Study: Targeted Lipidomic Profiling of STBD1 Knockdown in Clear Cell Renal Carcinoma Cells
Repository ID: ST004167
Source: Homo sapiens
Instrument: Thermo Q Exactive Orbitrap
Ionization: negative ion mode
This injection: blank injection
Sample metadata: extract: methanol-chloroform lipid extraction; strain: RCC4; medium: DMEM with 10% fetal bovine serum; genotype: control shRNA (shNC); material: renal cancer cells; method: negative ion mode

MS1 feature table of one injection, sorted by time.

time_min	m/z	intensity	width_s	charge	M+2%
16.83	269.1761	1.9e4	75	-	-
16.83	219.0871	1.8e4	107	-	-
16.83	797.6042	1.5e4	42	-	-
16.83	362.1670	1.4e4	13	-	-
16.83	633.4871	1.4e4	133	-	-
16.83	303.1453	1.4e4	27	-	-
16.83	453.9410	1.4e4	140	-	-
16.83	289.1295	1.3e4	111	-	-
16.83	1137.9028	1.3e4	6	-	-
16.86	378.1536	3.0e4	10	-	-
16.86	211.0973	2.9e4	50	-	-
16.86	1086.8820	2.5e4	6	-	-
16.86	227.1650	1.7e4	60	-	-
16.86	299.1502	1.2e4	24	-	-
16.86	1565.9615	1.2e4	29	-	-
16.86	1665.9562	1.1e4	13	-	-
16.89	381.2803	4.5e4	260	-	-
16.89	253.1809	1.2e4	77	-	-
16.89	269.1396	1.2e4	155	-	-
16.89	312.8851	1.2e4	15	-	-
16.92	582.8815	3.2e4	27	-	-
16.92	426.8484	1.5e4	23	-	-
16.92	562.8242	1.3e4	56	-	-
16.92	528.8525	1.3e4	10	-	-
16.94	714.8444	4.9e4	62	-	-
16.94	650.8686	1.8e4	58	-	-
16.94	509.8113	1.4e4	6	-	-
16.94	461.8818	1.3e4	69	-	-
16.94	708.8279	1.3e4	27	-	-
16.94	281.2124	1.3e4	117	-	-
16.94	565.8348	1.2e4	16	-	-
16.94	718.8561	1.2e4	29	-	-
16.94	271.9214	1.0e4	48	-	-
16.97	575.8637	1.5e4	47	-	-
16.97	799.8214	1.3e4	19	-	-
16.97	584.8143	1.2e4	8	-	-
17.00	716.8420	1.8e4	53	-	-
17.00	589.9013	1.5e4	65	-	-
17.00	313.2022	1.3e4	53	-	-
17.02	706.8127	3.6e4	62	-	-
17.02	594.8431	2.4e4	34	-	-
17.02	842.7873	1.6e4	8	-	-
17.02	655.8160	1.4e4	13	-	-
17.02	823.7666	1.2e4	37	1	-
17.05	675.4976	9.2e4	133	-	-
17.05	919.7104	6.8e4	8	1	37
17.05	473.3065	5.5e4	57	1	-
17.05	294.9509	4.1e4	6	-	-
17.05	248.9867	2.9e4	66	-	-
17.05	487.3223	2.3e4	23	-	-
17.05	1114.9147	2.2e4	8	-	-
17.05	431.2597	2.1e4	21	-	-
17.05	987.7908	1.7e4	15	1	-
17.05	562.1495	1.6e4	78	-	-
17.05	909.6826	1.4e4	16	-	-
17.08	579.8724	1.5e4	37	-	-
17.08	493.2424	1.4e4	95	-	-
17.08	222.1577	1.2e4	18	-	-
17.08	361.8729	1.1e4	18	-	-
17.10	253.1447	1.5e4	98	-	-
17.10	448.8394	1.5e4	69	-	-
17.10	514.1638	1.2e4	35	-	-
17.10	672.8592	1.2e4	37	-	-
17.10	287.2231	1.1e4	30	-	-
17.10	316.9389	1.1e4	16	-	-
17.13	270.1584	1.4e4	123	-	-
17.13	571.8695	1.3e4	18	-	-
17.16	656.8858	6.3e4	62	-	-
17.16	724.8730	3.9e4	32	-	-
17.16	494.8360	1.6e4	53	-	-
17.16	393.8939	1.3e4	43	-	-
17.16	784.8292	1.3e4	48	-	-
17.16	720.7899	1.2e4	18	-	-
17.16	303.1453	1.1e4	16	-	-
17.16	439.8270	1.0e4	18	-	-
17.16	208.0976	1.0e4	13	-	-
17.16	342.2370	1.0e4	24	-	-
17.18	370.8868	1.6e4	104	-	-
17.18	212.7854	1.4e4	112	-	-
17.18	529.8695	1.3e4	38	-	-
17.18	443.8657	1.3e4	48	-	-
17.18	232.9315	1.2e4	22	-	-
17.18	335.0519	1.1e4	10	-	-
17.18	918.8072	1.1e4	34	-	-
17.24	840.7901	1.8e4	69	-	-
17.24	221.0817	1.2e4	93	-	-
17.27	774.8006	2.4e4	24	-	-
17.27	822.7301	1.6e4	59	-	-
17.27	584.8145	1.4e4	51	-	-
17.27	711.7767	1.2e4	15	-	-
17.27	418.0411	1.2e4	30	-	-
17.27	820.7331	1.1e4	43	-	-
17.29	782.8318	3.5e4	50	-	-
17.29	219.8784	1.3e4	160	-	-
17.29	713.7738	1.3e4	11	-	-
17.29	430.9270	1.2e4	11	-	-
17.32	640.8405	1.4e4	48	-	-
17.32	731.8343	1.4e4	34	-	-
17.32	572.8335	1.2e4	26	-	-
17.32	569.8446	1.1e4	19	-	-
17.34	772.8030	3.4e4	61	-	-
17.34	652.8025	1.8e4	43	-	-
17.34	850.8193	1.8e4	42	-	-
17.34	565.8350	1.3e4	14	-	-
17.34	249.9642	1.2e4	19	-	-
17.34	977.7649	1.1e4	6	1	-
17.37	405.2682	1.3e4	61	-	-
17.37	789.7928	1.2e4	22	-	-
17.37	898.7482	1.0e4	34	-	-
17.40	597.8575	1.4e4	18	-	-
17.40	655.8152	1.3e4	43	-	-
17.40	720.7892	1.1e4	22	-	-
17.40	299.1867	1.0e4	27	-	-
17.43	328.1688	2.2e4	188	-	-
17.43	574.7860	1.2e4	24	-	-
17.45	662.8308	1.8e4	72	-	-
17.45	285.1710	1.4e4	71	-	-
17.45	360.8582	1.3e4	50	-	-
17.45	293.8233	1.2e4	14	-	-
17.45	298.2471	1.2e4	21	-	-
17.45	223.8857	1.1e4	21	-	-
17.45	240.8708	1.1e4	43	-	-
17.48	436.8599	1.4e4	158	-	-
17.50	359.8766	1.5e4	48	-	-
17.50	715.4537	1.3e4	43	-	-
17.53	511.8847	2.1e4	62	-	-
17.53	499.7826	1.3e4	22	-	-
17.53	207.1024	1.0e4	53	-	-
17.56	312.2054	5.2e4	161	-	-
17.56	554.1176	2.7e4	36	-	-
17.56	645.7864	1.2e4	32	-	-
17.56	317.9659	1.1e4	40	-	-
17.58	367.2645	6.5e4	283	-	-
17.58	358.8612	1.4e4	67	-	-
17.58	443.3015	1.4e4	16	-	-
17.58	375.9104	1.3e4	107	-	-
17.58	456.1326	1.3e4	25	-	-
17.58	429.2809	1.3e4	50	-	-
17.61	491.3598	2.5e4	271	-	-
17.61	362.1671	1.4e4	18	-	-
17.61	307.9229	1.2e4	78	-	-
17.61	721.8052	1.1e4	72	-	-
17.61	222.1577	1.1e4	13	-	-
17.64	805.6239	1.2e4	28	-	-
17.66	325.9066	1.8e4	82	-	-
17.66	832.7592	1.8e4	82	-	-
17.66	1102.8805	1.4e4	35	-	-
17.66	380.2720	1.2e4	46	-	-
17.66	315.1816	1.1e4	24	-	-
17.66	509.1481	1.0e4	19	-	-
17.66	711.7777	1.0e4	14	-	-
17.69	214.7829	2.1e4	80	-	-
17.69	269.1396	1.1e4	43	-	-
17.69	303.1453	1.0e4	19	-	-
17.72	239.0924	1.2e4	70	-	-
17.72	402.7796	1.1e4	14	-	-
17.72	483.8243	1.1e4	14	3	-
17.74	474.2865	3.0e4	59	-	-
17.74	552.1207	2.8e4	72	-	-
17.74	220.8771	1.6e4	80	-	-
17.74	731.8347	1.4e4	33	-	-
17.74	213.0555	1.4e4	46	-	-
17.74	586.8114	1.2e4	22	-	-
17.74	285.2437	1.1e4	83	-	-
17.74	343.2494	1.0e4	16	-	-
17.74	210.0770	1.0e4	27	-	-
17.77	812.7009	1.3e4	35	-	-
17.77	332.9222	1.3e4	21	-	-
17.77	285.1709	1.2e4	79	-	-
17.77	698.7799	1.1e4	13	-	-
17.79	283.1706	6.7e4	273	-	-
17.79	379.2689	5.2e4	231	-	-
17.79	326.2210	4.5e4	283	-	-
17.79	713.7743	1.1e4	13	-	-
17.79	492.3622	1.0e4	18	-	-
17.82	311.1691	1.3e4	103	-	-
17.82	1101.8775	1.2e4	33	-	-
17.85	339.2332	5.6e4	295	-	-
17.85	579.8725	1.3e4	47	-	-
17.85	223.0974	1.2e4	32	-	-
17.85	506.1317	1.1e4	82	-	-
17.87	673.8755	1.5e4	91	-	-
17.87	497.1385	1.5e4	24	-	-
17.87	307.9228	1.2e4	22	-	-
17.87	267.1604	1.1e4	27	-	-
17.87	211.0610	1.0e4	13	-	-
17.90	259.8163	3.8e4	92	-	-
17.90	368.8720	1.1e4	14	-	-
17.98	257.8192	1.0e5	96	-	-
17.98	289.1295	1.3e4	135	-	-
17.98	419.1223	1.3e4	126	-	-
17.98	253.8270	1.1e4	16	-	-
18.01	367.2448	1.6e4	79	-	-
18.01	443.3012	1.3e4	21	-	-
18.01	283.1554	1.0e4	17	-	-
18.03	255.8222	9.6e4	119	-	-
18.03	429.1511	2.6e4	204	-	-
18.03	216.7804	2.2e4	65	-	-
18.03	405.2677	1.3e4	23	-	-
18.06	220.8709	2.0e4	137	-	-
